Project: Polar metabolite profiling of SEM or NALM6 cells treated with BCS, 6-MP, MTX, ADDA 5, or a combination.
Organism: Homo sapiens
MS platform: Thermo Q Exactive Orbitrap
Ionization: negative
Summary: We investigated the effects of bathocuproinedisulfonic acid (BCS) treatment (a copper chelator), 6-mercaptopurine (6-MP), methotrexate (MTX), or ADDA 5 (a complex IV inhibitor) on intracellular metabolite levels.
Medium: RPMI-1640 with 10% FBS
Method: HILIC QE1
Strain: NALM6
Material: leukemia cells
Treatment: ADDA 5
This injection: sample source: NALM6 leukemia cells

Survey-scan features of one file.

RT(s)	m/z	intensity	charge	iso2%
786	105.019	1.8e6	1	-
786	115.004	1.4e6	-	-
786	73.017	1.1e6	-	-
786	103.004	8.3e5	-	-
786	88.004	7.1e5	-	-
786	174.017	5.3e5	-	-
786	142.999	4.2e5	-	-
791	229.977	6.0e5	-	-
793	213.982	4.1e6	-	-
793	175.025	2.8e6	1	7
793	335.017	2.0e6	1	8
793	306.986	2.0e6	1	9
793	138.020	1.7e6	1	-
793	169.992	1.6e6	1	6
793	106.996	1.2e6	1	6
793	172.958	1.1e6	-	-
793	136.041	8.6e5	-	-
793	595.994	8.1e5	1	8
793	123.999	7.2e5	1	-
793	255.233	6.4e5	1	-
793	154.948	5.9e5	-	-
793	122.025	5.5e5	1	-
793	366.971	5.4e5	-	-
793	165.041	5.2e5	-	-
793	124.017	5.1e5	-	-
793	185.987	5.1e5	-	-
793	257.982	4.6e5	1	12
793	373.042	4.5e5	1	-
793	293.176	4.3e5	1	-
793	126.020	4.3e5	-	-
793	134.047	4.1e5	-	-
796	147.030	3.5e6	-	-
796	88.988	1.4e6	-	-
796	101.025	1.1e6	-	-
796	76.988	8.9e5	-	-
796	89.025	7.7e5	-	-
796	85.004	4.4e5	-	-
796	86.025	4.1e5	-	-
798	306.986	1.2e6	1	-
798	229.977	5.7e5	-	-
803	289.021	2.4e6	1	2
803	335.017	1.4e6	-	-
803	306.986	1.2e6	1	9
809	153.997	7.2e6	1	4
809	213.982	3.6e6	1	4
809	175.025	2.5e6	-	-
809	105.019	1.9e6	1	-
809	127.004	1.6e6	-	-
809	110.025	1.3e6	-	-
809	115.004	1.3e6	-	-
809	101.025	1.0e6	-	-
809	88.004	1.0e6	-	-
809	106.996	9.5e5	-	-
809	216.052	8.4e5	-	-
809	89.025	6.3e5	-	-
809	123.999	5.7e5	-	-
809	185.987	5.0e5	-	-
809	165.041	4.7e5	-	-
811	394.966	6.9e6	1	8
811	94.981	4.2e6	-	-
811	240.052	1.8e6	1	2
811	111.009	1.4e6	-	-
811	306.986	1.4e6	1	8
811	99.009	9.2e5	-	-
811	342.045	8.1e5	1	-
811	229.977	7.3e5	1	-
811	87.009	6.9e5	-	-
811	80.965	6.4e5	-	-
811	117.019	5.5e5	-	-
811	166.015	5.5e5	-	-
811	335.063	5.0e5	1	-
814	73.017	3.4e6	-	-
814	76.988	1.9e6	-	-
814	103.004	1.7e6	-	-
814	174.017	9.3e5	-	-
814	150.017	6.5e5	-	-
814	180.028	4.7e5	-	-
814	144.007	4.3e5	-	-
814	100.017	4.3e5	-	-
816	128.035	2.8e6	-	-
817	394.966	7.6e6	1	8
817	320.063	6.4e6	-	-
817	302.052	4.4e6	-	-
817	175.025	3.2e6	-	-
817	306.986	1.8e6	1	9
817	335.017	1.6e6	1	-
817	319.013	1.2e6	-	-
817	240.052	1.1e6	1	-
817	289.021	8.5e5	-	-
817	342.045	6.6e5	1	-
817	229.977	5.8e5	-	-
817	538.954	5.0e5	1	15
817	216.051	5.0e5	-	-
817	154.947	4.2e5	-	-
827	127.004	1.5e6	-	-
827	115.004	1.2e6	-	-
827	73.017	8.2e5	-	-
827	103.004	8.1e5	-	-
827	172.958	7.3e5	-	-
827	174.017	5.5e5	-	-
827	154.947	4.0e5	-	-
829	94.981	7.5e6	-	-
829	153.997	6.5e6	1	-
829	147.030	3.8e6	1	1
829	129.020	3.4e6	1	-
829	105.019	2.1e6	-	-
829	145.014	2.0e6	1	-
829	88.988	1.6e6	-	-
829	111.009	1.1e6	-	-
829	191.020	1.1e6	-	-
829	89.025	1.0e6	-	-
829	106.996	1.0e6	-	-
829	101.025	9.5e5	-	-
829	88.004	9.4e5	-	-
829	99.009	9.0e5	-	-
829	75.009	8.6e5	-	-
829	87.009	8.5e5	-	-
829	117.019	8.4e5	-	-
829	129.031	7.8e5	-	-
829	74.025	5.4e5	-	-
829	166.015	5.2e5	-	-
829	251.016	5.1e5	-	-
829	161.009	5.1e5	-	-
829	137.036	4.4e5	-	-
829	163.025	4.3e5	-	-
831	175.025	4.3e6	1	-
831	213.982	3.2e6	1	4
831	306.986	2.2e6	1	8
831	335.017	1.9e6	1	11
831	319.013	1.9e6	1	4
831	138.020	1.8e6	1	-
831	214.000	1.5e6	1	-
831	335.009	1.3e6	1	16
831	347.026	1.2e6	1	-
831	170.010	8.4e5	-	-
831	123.999	7.8e5	1	-
831	185.987	7.5e5	-	-
831	229.977	6.8e5	-	-
831	165.041	5.3e5	-	-
831	116.929	4.6e5	-	-
831	293.176	4.6e5	-	-
831	257.982	4.1e5	-	-
831	194.906	4.1e5	-	-
835	229.977	5.2e5	-	-
840	73.017	9.3e5	1	-
842	394.966	7.4e6	-	-
842	138.020	1.9e6	-	-
842	335.017	1.7e6	1	11
842	306.986	1.6e6	1	11
842	229.977	7.7e5	1	-
842	89.024	7.7e5	-	-
842	129.031	7.3e5	-	-
842	117.019	6.7e5	-	-
842	396.961	6.4e5	-	-
842	87.009	5.9e5	-	-
842	74.025	4.6e5	-	-
842	76.988	4.6e5	-	-
850	175.025	3.7e6	-	-
850	173.104	2.7e6	-	-
850	335.017	2.5e6	1	9
850	306.986	2.5e6	1	9
850	183.113	1.3e6	-	-
850	229.977	1.2e6	1	-
850	80.965	1.0e6	-	-
850	172.958	1.0e6	-	-
850	194.906	8.9e5	-	-
850	366.971	7.9e5	1	7
850	255.233	7.3e5	1	-
850	75.009	6.8e5	-	-
850	364.992	5.7e5	-	-
850	257.982	5.6e5	1	28
850	442.933	5.2e5	-	-
850	293.176	4.9e5	1	-
852	147.030	3.4e6	-	-
852	129.020	3.2e6	-	-
852	191.020	1.2e6	1	-
852	111.009	1.2e6	1	-
852	251.016	1.0e6	1	-
852	101.025	1.0e6	-	-
852	87.009	7.8e5	-	-
852	117.019	6.9e5	-	-
852	254.016	5.4e5	-	-
852	161.009	5.1e5	-	-
852	95.980	4.9e5	-	-
852	96.970	4.9e5	-	-
852	76.970	4.3e5	-	-
855	306.986	2.4e6	1	10
855	335.017	2.2e6	-	-
855	366.971	9.6e5	1	8
855	131.083	7.3e5	-	-
855	255.233	7.1e5	1	-
855	364.991	6.0e5	1	-
855	257.982	5.5e5	-	-
855	442.933	5.1e5	1	-
857	128.035	5.2e6	-	-
857	214.000	4.7e6	1	1
857	213.982	4.6e6	1	4
857	135.030	4.3e6	1	7
857	182.010	2.8e6	-	-
857	145.014	2.6e6	1	-
